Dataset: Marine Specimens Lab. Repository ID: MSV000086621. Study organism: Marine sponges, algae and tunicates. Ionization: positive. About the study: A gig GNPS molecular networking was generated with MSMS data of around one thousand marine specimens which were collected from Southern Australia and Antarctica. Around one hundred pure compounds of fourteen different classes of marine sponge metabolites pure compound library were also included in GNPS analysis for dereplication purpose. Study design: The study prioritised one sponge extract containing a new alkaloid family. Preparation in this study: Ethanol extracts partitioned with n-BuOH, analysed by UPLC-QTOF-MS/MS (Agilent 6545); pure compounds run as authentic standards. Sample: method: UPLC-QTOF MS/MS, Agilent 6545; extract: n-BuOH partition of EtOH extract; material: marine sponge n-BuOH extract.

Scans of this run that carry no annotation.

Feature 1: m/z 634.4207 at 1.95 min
MAJOR, >20%: [166.0194 / 241.0623 / 242.0703]
MODERATE, 5-20%: [202.0106 / 203.1243 / 243.0737]
MINOR, <5%: [93.0232 / 120.9988 / 121.0550 / 126.9797 / 153.0018 / 157.0302 / 167.0196 / 180.0339 / 181.0676 / 219.0845 / 244.0199 / 319.1800]

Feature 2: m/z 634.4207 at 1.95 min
MAJOR, >20%: [166.0195 / 241.0624 / 242.0695]
MODERATE, 5-20%: [95.0367 / 140.9955 / 199.0461 / 202.0090 / 203.1275 / 243.0720]
MINOR, <5%: [107.0363 / 111.0334 / 113.0463 / 140.0166 / 165.0718 / 167.0215 / 219.0817 / 237.0947 / 291.1099]

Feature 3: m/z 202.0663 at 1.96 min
MAJOR, >20%: [56.0098 / 68.0066 / 85.9615 / 95.0141 / 126.9823 / 127.9889]
MODERATE, 5-20%: [54.9878 / 54.9988 / 56.9016 / 57.0146 / 58.9516 / 59.9594 / 82.0054 / 83.0124 / 86.9703 / 91.0057 / 109.0268 / 112.9656]

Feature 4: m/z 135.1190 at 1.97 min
MAJOR, >20%: [50.9829 / 55.0139 / 64.9965 / 66.0020 / 76.9939 / 79.0088 / 91.0084]
MODERATE, 5-20%: [51.9855 / 52.9993 / 56.9011 / 77.9954 / 80.0021 / 93.0194 / 103.9998 / 105.0236 / 115.0036]
MINOR, <5%: [67.0104 / 94.0194]

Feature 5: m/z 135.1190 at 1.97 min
MAJOR, >20%: [50.9840 / 64.9958 / 76.9941 / 91.0067]
MODERATE, 5-20%: [51.9908 / 52.9997 / 54.9847 / 66.0010 / 77.9960 / 79.0082 / 95.9952 / 105.0236]
MINOR, <5%: [55.0155 / 67.0098 / 80.0120 / 88.8894 / 88.9906 / 93.0098]

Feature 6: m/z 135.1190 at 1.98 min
MAJOR, >20%: [50.9840 / 51.9863 / 52.9995 / 64.9957 / 76.9936 / 79.0100 / 91.0071 / 92.0100 / 105.0203]
MODERATE, 5-20%: [52.9850 / 55.0129 / 55.8953 / 62.9827 / 66.0013 / 78.0007 / 81.0287 / 103.0035]
MINOR, <5%: [57.0289]

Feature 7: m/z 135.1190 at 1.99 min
MAJOR, >20%: [50.9839 / 55.0143 / 64.9961 / 76.9947 / 79.0081 / 91.0070 / 105.0207]
MODERATE, 5-20%: [53.0004 / 57.8889 / 64.9715 / 66.0012 / 67.0101 / 77.9999 / 92.0113 / 94.9636]
MINOR, <5%: [103.0100 / 106.0195]

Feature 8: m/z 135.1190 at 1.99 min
MAJOR, >20%: [55.0143 / 64.9964 / 66.0013 / 76.9948 / 78.0004 / 79.0108 / 91.0074]
MODERATE, 5-20%: [50.9845 / 51.9877 / 53.0002 / 68.0052 / 68.9952 / 78.9960 / 91.9784 / 92.0128]
MINOR, <5%: [81.0103 / 81.0230 / 91.8796]

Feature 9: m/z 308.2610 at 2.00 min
MAJOR, >20%: [55.0145 / 67.0124 / 69.0262 / 82.0202 / 94.0178]
MODERATE, 5-20%: [60.0027 / 67.0002 / 76.9932 / 79.0100 / 81.0231 / 83.0401 / 91.0102 / 93.0247 / 95.0381 / 97.0178 / 97.0557 / 105.0218 / 117.0081]

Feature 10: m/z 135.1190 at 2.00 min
MAJOR, >20%: [50.9842 / 52.9981 / 55.0134 / 64.9966 / 76.9936 / 79.0076 / 91.0068 / 103.0033 / 106.0234]
MODERATE, 5-20%: [54.9798 / 56.0210 / 67.0090 / 69.0012 / 76.9813 / 78.0040 / 92.0108 / 101.9968 / 117.0096]

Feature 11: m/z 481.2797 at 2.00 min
MAJOR, >20%: [79.0076 / 86.0506 / 93.0264 / 107.0354 / 201.0745 / 250.0963 / 277.1177 / 281.0785 / 311.0901 / 366.1125 / 373.1655 / 389.1746 / 401.2190 / 407.1906 / 421.2412 / 437.2366 / 445.2112 / 463.2179]

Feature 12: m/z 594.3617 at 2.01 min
MAJOR, >20%: [202.0121]
MODERATE, 5-20%: [127.9891 / 140.9970 / 184.9820 / 203.0110 / 204.0071]
MINOR, <5%: [93.0212 / 95.0385 / 107.0387 / 109.0520 / 111.0318 / 129.0003 / 155.0294 / 157.0321 / 161.0799 / 181.0692 / 203.1247 / 219.0817]

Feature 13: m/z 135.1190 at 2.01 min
MAJOR, >20%: [50.9844 / 64.9968 / 67.0114 / 76.9944 / 79.0095 / 91.0068]
MODERATE, 5-20%: [52.9983 / 53.9952 / 55.0145 / 56.0153 / 62.9802 / 66.0018 / 74.8878 / 78.9971 / 80.0150 / 89.9991 / 105.0218 / 107.0160]

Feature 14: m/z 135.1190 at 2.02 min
MAJOR, >20%: [64.9967 / 76.9948 / 79.0068 / 91.0081 / 105.0226]
MODERATE, 5-20%: [50.9841 / 54.9902 / 62.9817 / 65.9981 / 67.0108 / 78.0004 / 81.0241 / 92.0014 / 93.0117 / 103.0026]
MINOR, <5%: [53.0030 / 54.0068 / 92.0113]

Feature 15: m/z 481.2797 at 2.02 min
MAJOR, >20%: [59.0099 / 81.0225 / 84.9795 / 93.0226 / 107.0353 / 128.0629 / 149.0435 / 159.0646 / 190.0631 / 281.0814 / 293.1168 / 353.1382 / 374.1661 / 407.1877 / 419.2244 / 420.2286 / 463.2182 / 464.2182]

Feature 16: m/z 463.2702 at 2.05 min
MAJOR, >20%: [81.0257 / 94.0226 / 95.0413 / 121.0621 / 124.9719 / 133.0480 / 153.0391 / 157.0453 / 173.0736 / 249.0915 / 250.0950 / 385.2180 / 391.2003 / 401.2109 / 402.2119 / 403.2311 / 419.2245 / 447.2185]

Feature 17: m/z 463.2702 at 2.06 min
MAJOR, >20%: [81.0251 / 95.0371 / 97.0241 / 121.0493 / 185.0480 / 187.0945 / 199.9909 / 391.1927 / 392.1956 / 401.2186 / 402.2187 / 403.2290 / 417.2214 / 447.2267 / 448.2305]
MODERATE, 5-20%: [385.2131 / 404.2359 / 445.2060]

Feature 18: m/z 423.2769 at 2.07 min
MAJOR, >20%: [69.0267 / 93.0223 / 107.0368 / 109.0520 / 111.0314]
MODERATE, 5-20%: [56.9929 / 67.0119 / 68.9883 / 81.0261 / 105.0212 / 110.0586 / 119.0357 / 121.0139 / 123.0633 / 133.0490 / 157.0360 / 235.0854 / 361.2242]

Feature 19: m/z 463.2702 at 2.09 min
MAJOR, >20%: [55.0141 / 81.0232 / 138.0020 / 145.0392 / 162.0065 / 170.0573 / 205.0641 / 237.0549 / 389.1344 / 389.1756 / 391.1947 / 401.2147 / 403.2324 / 404.2342 / 445.2057 / 447.2267]
MODERATE, 5-20%: [159.0231 / 164.0857]

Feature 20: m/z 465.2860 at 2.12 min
MAJOR, >20%: [391.1940 / 403.2321 / 404.2349 / 405.2474 / 447.2360]
MODERATE, 5-20%: [53.9933 / 57.0280 / 110.0109 / 110.0530 / 121.9810 / 149.0391 / 179.0782 / 203.1227 / 385.2134 / 386.2358 / 392.2029 / 394.2253 / 449.2366]

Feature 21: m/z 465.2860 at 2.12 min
MAJOR, >20%: [391.1939 / 403.2329 / 404.2348 / 447.2292]
MODERATE, 5-20%: [121.0475 / 140.9851 / 165.0122 / 193.0526 / 256.0685 / 373.1761 / 385.2224 / 386.2136 / 386.2329 / 392.1982 / 404.3627 / 405.2422 / 429.2102 / 448.2268]

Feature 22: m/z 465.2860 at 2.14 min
MAJOR, >20%: [391.1951 / 403.2361 / 404.2350 / 447.2209]
MODERATE, 5-20%: [150.0094 / 155.0309 / 181.0496 / 291.0863 / 373.1821 / 385.2225 / 386.2222 / 392.1972 / 393.1969 / 405.2415 / 429.2019 / 448.2278]
MINOR, <5%: [393.2181 / 419.2292]

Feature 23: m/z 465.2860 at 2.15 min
MAJOR, >20%: [391.1941 / 392.1977 / 403.2325 / 404.2324 / 447.2265]
MODERATE, 5-20%: [107.0374 / 163.0194 / 373.1852 / 385.2221 / 393.1959 / 405.2384 / 419.2194 / 448.2381]
MINOR, <5%: [147.0624 / 191.0461 / 194.0225 / 205.0670 / 449.2264]

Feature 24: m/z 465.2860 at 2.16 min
MAJOR, >20%: [391.1963 / 392.1963 / 403.2333 / 404.2369 / 447.2258]
MODERATE, 5-20%: [166.0347 / 191.0437 / 207.0415 / 277.0827 / 373.1677 / 374.1954 / 385.2219 / 393.1897 / 419.2245 / 421.2386 / 430.2111]
MINOR, <5%: [191.0017 / 405.2379]

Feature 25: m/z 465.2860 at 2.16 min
MAJOR, >20%: [391.1917 / 403.2341 / 404.2328 / 447.2237]
MODERATE, 5-20%: [209.0257 / 385.2208 / 392.1991 / 405.2320 / 429.2047 / 448.2241]
MINOR, <5%: [189.0057 / 205.0603 / 247.1051 / 374.1707 / 374.1873 / 404.4646 / 419.2264 / 449.2245]

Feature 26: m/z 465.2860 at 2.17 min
MAJOR, >20%: [391.1956 / 403.2325 / 404.2337 / 447.2231]
MODERATE, 5-20%: [374.1840 / 385.2182 / 392.1989 / 405.2402 / 448.2263]
MINOR, <5%: [107.0004 / 177.0233 / 333.1460 / 373.1784 / 386.2239 / 393.1994 / 419.2288 / 430.2132 / 430.2473]

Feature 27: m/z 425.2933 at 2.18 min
MAJOR, >20%: [68.9909 / 69.0265 / 81.0248 / 93.0234 / 95.0382 / 97.0183 / 107.0372 / 109.0168 / 109.0524 / 119.0364 / 121.0518 / 123.0662 / 133.0503 / 135.0661 / 145.0507 / 147.0649 / 163.0578 / 181.0692]

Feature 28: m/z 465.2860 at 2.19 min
MAJOR, >20%: [391.1955 / 403.2331 / 404.2336 / 447.2294]
MODERATE, 5-20%: [373.1597 / 373.1797 / 385.2206 / 392.2013 / 405.2367 / 448.2314 / 449.2401]
MINOR, <5%: [194.0128 / 202.0065 / 277.0910 / 306.0877 / 393.2064 / 429.2118 / 430.2132]

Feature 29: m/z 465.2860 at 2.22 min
MAJOR, >20%: [391.1946 / 403.2351 / 404.2357 / 447.2245]
MODERATE, 5-20%: [373.1772 / 385.2268 / 392.1982 / 419.2333 / 448.2285]
MINOR, <5%: [123.0687 / 159.0676 / 198.0553 / 205.0612 / 219.0486 / 226.0546 / 386.2254 / 393.2029 / 405.2392]

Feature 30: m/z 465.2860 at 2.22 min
MAJOR, >20%: [391.1978 / 403.2337 / 404.2373]
MODERATE, 5-20%: [385.2282 / 392.1987 / 419.2269 / 447.2289 / 448.2277]
MINOR, <5%: [83.0398 / 105.0233 / 178.9967 / 223.0910 / 282.1257 / 356.1680 / 373.1825 / 386.2318 / 411.1942 / 429.2086]

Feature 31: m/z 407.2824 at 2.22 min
MAJOR, >20%: [81.0235 / 107.0369 / 109.0521 / 121.0517 / 133.0498 / 135.0656]
MODERATE, 5-20%: [67.0115 / 69.0274 / 71.0060 / 85.0173 / 91.0087 / 93.0223 / 105.0214 / 119.0360 / 137.0450 / 149.0468 / 173.0794 / 175.0953]

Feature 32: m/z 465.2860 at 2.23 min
MAJOR, >20%: [391.1959 / 403.2320 / 404.2373 / 447.2274]
MODERATE, 5-20%: [373.1810 / 385.2201 / 392.2014 / 405.2435 / 448.2271]
MINOR, <5%: [120.9597 / 207.0692 / 289.1180 / 360.1358 / 386.2232 / 419.2436 / 421.2592 / 429.2049 / 430.2230]

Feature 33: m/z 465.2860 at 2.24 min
MAJOR, >20%: [391.1936 / 403.2334 / 404.2364 / 447.2260]
MODERATE, 5-20%: [385.2151 / 392.1994 / 422.2413 / 429.2171 / 448.2286]
MINOR, <5%: [98.0491 / 106.9969 / 148.0340 / 164.0638 / 373.1823 / 374.1849 / 386.2282 / 393.2048 / 420.2260]

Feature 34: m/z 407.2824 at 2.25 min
MAJOR, >20%: [55.0135 / 67.0112 / 68.9900 / 81.0254 / 93.0235 / 95.0382 / 97.0187 / 105.0215 / 107.0385 / 109.0526 / 119.0353 / 121.0525 / 133.0477 / 135.0652 / 145.0487 / 147.0624 / 163.0594 / 175.0940]

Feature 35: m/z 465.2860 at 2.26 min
MAJOR, >20%: [391.1939 / 403.2316 / 404.2338 / 447.2264]
MODERATE, 5-20%: [108.0378 / 385.2179 / 392.1967 / 419.2292 / 429.2120 / 448.2289]
MINOR, <5%: [95.0380 / 205.0648 / 258.1066 / 291.0844 / 333.1534 / 373.1854 / 430.2092 / 449.2281]

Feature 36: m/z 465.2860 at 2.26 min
MAJOR, >20%: [391.1984 / 403.2331 / 404.2332 / 419.2240 / 447.2240]
MODERATE, 5-20%: [165.0349 / 183.0234 / 205.0595 / 211.0306 / 291.1019 / 295.0947 / 345.1479 / 373.1941 / 385.2202 / 392.1994 / 420.2329 / 448.2323]
MINOR, <5%: [153.0316]

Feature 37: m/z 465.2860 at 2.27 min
MAJOR, >20%: [391.1942 / 392.1978 / 403.2347 / 404.2368 / 447.2283]
MODERATE, 5-20%: [93.0226 / 135.0623 / 212.0633 / 259.0778 / 269.0138 / 328.0600 / 337.1442 / 375.1741 / 385.2175 / 393.2050 / 429.2050 / 448.2285]
MINOR, <5%: [157.0341]

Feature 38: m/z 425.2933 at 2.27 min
MAJOR, >20%: [68.9902 / 69.0273 / 81.0270 / 85.0196 / 93.0230 / 95.0378 / 107.0366 / 109.0526 / 119.0367 / 121.0517 / 123.0675 / 133.0490 / 135.0283 / 135.0664 / 145.0498 / 147.0663 / 163.0585 / 175.0951]

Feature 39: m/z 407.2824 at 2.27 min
MAJOR, >20%: [55.0138 / 67.0129 / 68.9896 / 69.0261 / 81.0248 / 85.0183 / 93.0227 / 95.0388 / 107.0365 / 109.0520 / 119.0352 / 121.0496 / 135.0309 / 149.0431 / 163.0924 / 173.0779 / 181.0670 / 193.1036]

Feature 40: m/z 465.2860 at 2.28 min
MAJOR, >20%: [391.1998 / 403.2333 / 404.2385 / 429.2073 / 447.2218]
MODERATE, 5-20%: [222.0472 / 316.1353 / 356.1566 / 373.1772 / 374.1862 / 386.2365 / 392.2051 / 419.2297 / 448.2286]
MINOR, <5%: [149.0442 / 202.0112 / 385.2186 / 431.2169]

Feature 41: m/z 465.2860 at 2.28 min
MAJOR, >20%: [385.2139 / 391.1973 / 403.2359 / 404.2385 / 405.2360 / 447.2239]
MODERATE, 5-20%: [56.9930 / 69.0256 / 201.0739 / 249.0944 / 295.0937 / 329.1205 / 335.1473 / 339.1439 / 344.1737 / 392.2019 / 419.2186 / 448.2257]

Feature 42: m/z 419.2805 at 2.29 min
MAJOR, >20%: [67.0099 / 81.0222 / 109.0533 / 110.9738 / 111.0289 / 122.0183 / 135.0234 / 135.0639 / 140.0384 / 159.0288 / 161.0371 / 180.9696 / 210.1267 / 221.0742 / 234.0620 / 263.1010 / 383.1995 / 401.2111]

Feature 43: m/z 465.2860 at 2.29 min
MAJOR, >20%: [187.0578 / 385.2208 / 391.1992 / 403.2309 / 404.2311 / 447.2233 / 448.2279]
MODERATE, 5-20%: [56.9923 / 69.0266 / 176.9769 / 205.0647 / 278.0833 / 373.1827 / 374.1706 / 392.1972 / 393.2046 / 405.2346 / 429.1946]

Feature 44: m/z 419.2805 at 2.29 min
MAJOR, >20%: [81.0240 / 83.0393 / 85.0180 / 93.0216 / 105.0198 / 107.0364 / 109.0504 / 123.0292 / 135.0330 / 147.0662 / 149.0438 / 163.0605 / 175.0519 / 184.0611 / 194.0250 / 233.1003 / 401.2158 / 402.2239]

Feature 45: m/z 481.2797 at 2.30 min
MAJOR, >20%: [93.0233 / 107.0368 / 117.0195 / 121.0458 / 123.0292 / 125.0431 / 141.0406 / 143.0565 / 249.0928 / 265.0879 / 267.1028 / 281.0804 / 339.1248 / 389.1688 / 415.2274 / 419.2200 / 442.4555 / 463.2166]

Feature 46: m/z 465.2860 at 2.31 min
MAJOR, >20%: [385.2212 / 391.1914 / 403.2365 / 404.2383 / 447.2231]
MODERATE, 5-20%: [81.9902 / 138.0455 / 191.1178 / 203.0318 / 280.8630 / 284.1421 / 350.1517 / 371.2041 / 373.1817 / 374.1827 / 374.2088 / 392.2003 / 393.1953]

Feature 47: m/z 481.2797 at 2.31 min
MAJOR, >20%: [55.0166 / 68.9904 / 71.0046 / 119.0383 / 121.0497 / 123.0281 / 159.0697 / 195.0438 / 249.0981 / 250.0904 / 267.1015 / 277.0813 / 322.1138 / 339.1244 / 340.1290 / 410.2554 / 419.2387 / 463.2048]

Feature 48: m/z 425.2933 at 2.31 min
MAJOR, >20%: [68.9897 / 69.9929 / 81.0249 / 85.0183 / 93.0238 / 95.0383 / 107.0374 / 109.0514 / 111.0309 / 135.0276 / 135.0664 / 137.0460]
MODERATE, 5-20%: [69.0253 / 121.0483 / 133.0496 / 159.0618 / 175.0900 / 201.0738]

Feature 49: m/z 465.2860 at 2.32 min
MAJOR, >20%: [56.9913 / 109.0510 / 373.1841 / 391.1936 / 403.2321 / 404.2379 / 447.2247]
MODERATE, 5-20%: [74.0144 / 111.0686 / 123.0294 / 183.0067 / 245.0929 / 261.1117 / 327.1235 / 338.1341 / 385.2206 / 392.1980 / 448.2290]

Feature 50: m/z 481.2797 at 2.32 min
MAJOR, >20%: [71.0028 / 141.0359 / 195.0430 / 237.0523 / 267.0974 / 339.1198 / 401.2121 / 463.2171 / 464.2130]
MODERATE, 5-20%: [52.9987 / 68.9876 / 93.0229 / 123.0286 / 123.9940 / 143.0551 / 149.0406 / 321.1089 / 351.1482]

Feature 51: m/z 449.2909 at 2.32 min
MAJOR, >20%: [69.0239 / 91.0051 / 97.0161 / 126.9772 / 313.1410 / 314.1480 / 369.2276 / 375.1949 / 376.2087 / 387.2324 / 413.2166 / 431.2262 / 432.2311]
MODERATE, 5-20%: [57.0287 / 131.0330 / 220.0945 / 386.2193 / 413.1640]

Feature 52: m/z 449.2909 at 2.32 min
MAJOR, >20%: [109.0513 / 149.0467 / 177.0183 / 183.0473 / 197.0167 / 275.0990 / 313.1413 / 315.1718 / 322.1455 / 357.1759 / 369.2226 / 370.2309 / 375.1633 / 375.1969 / 376.2054 / 387.2400 / 431.2272 / 432.2341]

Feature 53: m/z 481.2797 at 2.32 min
MAJOR, >20%: [86.0467 / 93.0201 / 95.0367 / 109.0508 / 123.0278 / 125.0434 / 142.9891 / 144.9982 / 195.0436 / 208.9666 / 223.0011 / 249.0853 / 267.0961 / 279.0671 / 281.0768 / 339.1276 / 463.2062 / 464.2112]

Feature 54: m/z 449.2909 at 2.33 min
MAJOR, >20%: [60.0106 / 98.0076 / 171.0629 / 183.0609 / 193.0597 / 245.0779 / 252.0705 / 339.1744 / 358.1907 / 369.2189 / 375.2036 / 376.2017 / 387.2323 / 388.2399 / 413.2156 / 431.2298 / 432.2351 / 433.2275]

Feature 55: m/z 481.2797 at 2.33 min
MAJOR, >20%: [56.9954 / 93.9929 / 94.0239 / 104.0578 / 107.0390 / 123.0282 / 137.9790 / 141.0358 / 195.0462 / 196.0489 / 231.1167 / 249.0921 / 265.0862 / 267.1002 / 319.0825 / 339.1237 / 401.2138 / 463.2101]

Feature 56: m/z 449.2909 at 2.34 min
MAJOR, >20%: [184.0134 / 218.0958 / 269.1249 / 339.1608 / 341.1571 / 357.1819 / 358.1878 / 370.2267 / 375.1967 / 376.2140 / 387.2361 / 388.2458 / 414.2227 / 431.2205 / 432.2294]
MODERATE, 5-20%: [157.0260 / 288.1342 / 371.2315]

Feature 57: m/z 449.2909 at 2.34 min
MAJOR, >20%: [375.1978 / 387.2350 / 388.2379 / 413.2090 / 431.2255 / 432.2260]
MODERATE, 5-20%: [191.0896 / 195.8657 / 197.0195 / 207.0470 / 227.0685 / 357.1825 / 358.1820 / 369.2224 / 370.2274 / 376.2049 / 389.2422 / 433.2277]

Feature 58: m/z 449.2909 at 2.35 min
MAJOR, >20%: [95.0357 / 135.0122 / 141.0455 / 197.0154 / 259.0561 / 273.1116 / 318.1429 / 333.1319 / 357.2018 / 358.1707 / 369.2240 / 370.2273 / 375.1982 / 387.2414 / 388.2358 / 388.2523 / 431.2263 / 432.2252]

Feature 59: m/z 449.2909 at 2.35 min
MAJOR, >20%: [71.0056 / 95.0382 / 147.0667 / 157.0311 / 234.1004 / 290.0837 / 350.0888 / 369.2242 / 375.1910 / 387.2321 / 388.2477 / 431.2318 / 432.2336]
MODERATE, 5-20%: [109.0514 / 163.0665 / 252.2927 / 330.1867 / 357.1877]

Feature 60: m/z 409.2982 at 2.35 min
MAJOR, >20%: [81.0259 / 93.0234 / 109.0525]
MODERATE, 5-20%: [55.0153 / 69.0253 / 95.0396 / 99.9961 / 107.0361 / 111.0304 / 119.0358 / 120.0415 / 121.0506 / 127.0589 / 131.0318 / 133.0482 / 147.0634 / 161.0796 / 202.1149]

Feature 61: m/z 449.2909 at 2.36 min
MAJOR, >20%: [111.9964 / 121.0513 / 124.9711 / 137.9807 / 175.0274 / 190.0536 / 342.1600 / 369.2226 / 370.2321 / 375.2026 / 387.2340 / 388.2548 / 431.2281 / 432.2307]
MODERATE, 5-20%: [388.2366 / 389.2410 / 414.2115 / 432.2473]

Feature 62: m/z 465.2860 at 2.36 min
MAJOR, >20%: [69.0247 / 81.0227 / 103.0058 / 107.0353 / 184.0162 / 189.0096 / 189.0721 / 375.1908 / 385.2189 / 391.1902 / 403.2303 / 404.2344 / 419.2190 / 447.2243 / 448.2437]
MODERATE, 5-20%: [165.0308 / 186.9103 / 432.1911]

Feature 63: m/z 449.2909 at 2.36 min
MAJOR, >20%: [55.0131 / 59.0203 / 81.0224 / 125.0077 / 125.0444 / 133.0467 / 134.9914 / 135.0155 / 139.0606 / 221.0856 / 298.1272 / 369.2256 / 375.1989 / 387.2340 / 388.2350 / 413.2187 / 431.2253 / 432.2262]

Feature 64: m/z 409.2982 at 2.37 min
MAJOR, >20%: [69.0271 / 81.0254 / 93.0232 / 109.0523 / 110.0525 / 111.0309 / 121.0489]
MODERATE, 5-20%: [55.0139 / 56.9927 / 67.0107 / 71.0060 / 91.0059 / 95.0391 / 105.0227 / 105.0303 / 107.0375 / 119.0319 / 133.0493]

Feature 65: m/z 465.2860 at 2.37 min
MAJOR, >20%: [85.0154 / 93.0222 / 95.0362 / 109.0545 / 110.9959 / 135.0237 / 192.9952 / 197.0241 / 349.1445 / 385.2231 / 387.2250 / 391.1891 / 392.1984 / 403.2310 / 404.2337 / 447.2260 / 448.2417 / 449.2081]

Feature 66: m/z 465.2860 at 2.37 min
MAJOR, >20%: [116.0240 / 119.0322 / 122.0515 / 187.0004 / 205.0662 / 238.0851 / 281.0844 / 309.1053 / 385.2160 / 391.1942 / 392.2069 / 403.2338 / 404.2323 / 447.2276 / 448.2314]
MODERATE, 5-20%: [163.0988 / 175.0972 / 217.0573]

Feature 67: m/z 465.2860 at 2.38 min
MAJOR, >20%: [107.0370 / 111.0309 / 133.0501 / 185.0768 / 192.1194 / 197.0241 / 322.1273 / 385.2167 / 391.1919 / 392.1979 / 403.2328 / 404.2336 / 447.2277 / 448.2242]
MODERATE, 5-20%: [85.0208 / 106.9968 / 109.0161 / 290.1193]

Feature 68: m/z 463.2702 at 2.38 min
MAJOR, >20%: [123.0703 / 137.0087 / 195.0426 / 333.1466 / 349.1460 / 373.1875 / 385.2252 / 389.1745 / 391.1939 / 401.2172 / 403.2343 / 404.2334 / 415.2290 / 433.2058 / 445.1978 / 445.2148 / 447.2227 / 448.2248]

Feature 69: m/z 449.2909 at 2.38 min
MAJOR, >20%: [95.0371 / 99.0292 / 111.0312 / 120.9743 / 126.9865 / 139.0626 / 182.0480 / 187.0895 / 238.0523 / 248.0364 / 339.1740 / 341.1511 / 357.1882 / 365.1727 / 375.1998 / 413.2169 / 431.2225 / 432.2263]

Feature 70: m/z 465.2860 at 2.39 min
MAJOR, >20%: [79.9758 / 123.0303 / 173.0401 / 193.0608 / 218.0639 / 220.0825 / 277.0802 / 291.0978 / 336.1633 / 357.1522 / 385.2250 / 391.1916 / 403.2315 / 404.2290 / 404.2547 / 417.2094 / 447.2196 / 448.2268]

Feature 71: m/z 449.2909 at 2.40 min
MAJOR, >20%: [85.0154 / 86.0518 / 91.0110 / 95.0389 / 365.1826 / 375.2017 / 387.2442 / 388.2377 / 413.2130 / 414.2140 / 431.2292 / 432.2274]
MODERATE, 5-20%: [83.9952 / 161.0426 / 180.0526 / 181.0342 / 403.2331 / 433.2448]

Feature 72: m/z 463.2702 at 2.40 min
MAJOR, >20%: [79.9783 / 108.0096 / 149.0393 / 333.1507 / 334.1549 / 335.1613 / 350.1458 / 373.1828 / 389.1800 / 391.1953 / 403.2353 / 445.2118 / 447.2240 / 448.2384]
MODERATE, 5-20%: [190.0425 / 385.2171 / 404.2305 / 433.2022]

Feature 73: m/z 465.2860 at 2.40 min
MAJOR, >20%: [138.0773 / 166.0480 / 195.0460 / 197.0295 / 343.1740 / 349.1393 / 374.1786 / 391.1913 / 403.2336 / 404.2315 / 417.2098 / 447.2255 / 448.2260]
MODERATE, 5-20%: [109.0236 / 133.0499 / 179.0147 / 261.0588 / 392.2013]

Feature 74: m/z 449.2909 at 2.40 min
MAJOR, >20%: [58.0232 / 69.0262 / 81.0227 / 86.0524 / 106.9959 / 108.0323 / 126.9829 / 162.0605 / 163.0573 / 201.0620 / 328.0264 / 375.2068 / 390.2447 / 413.2194 / 415.2351 / 431.2244 / 431.2446 / 432.2301]
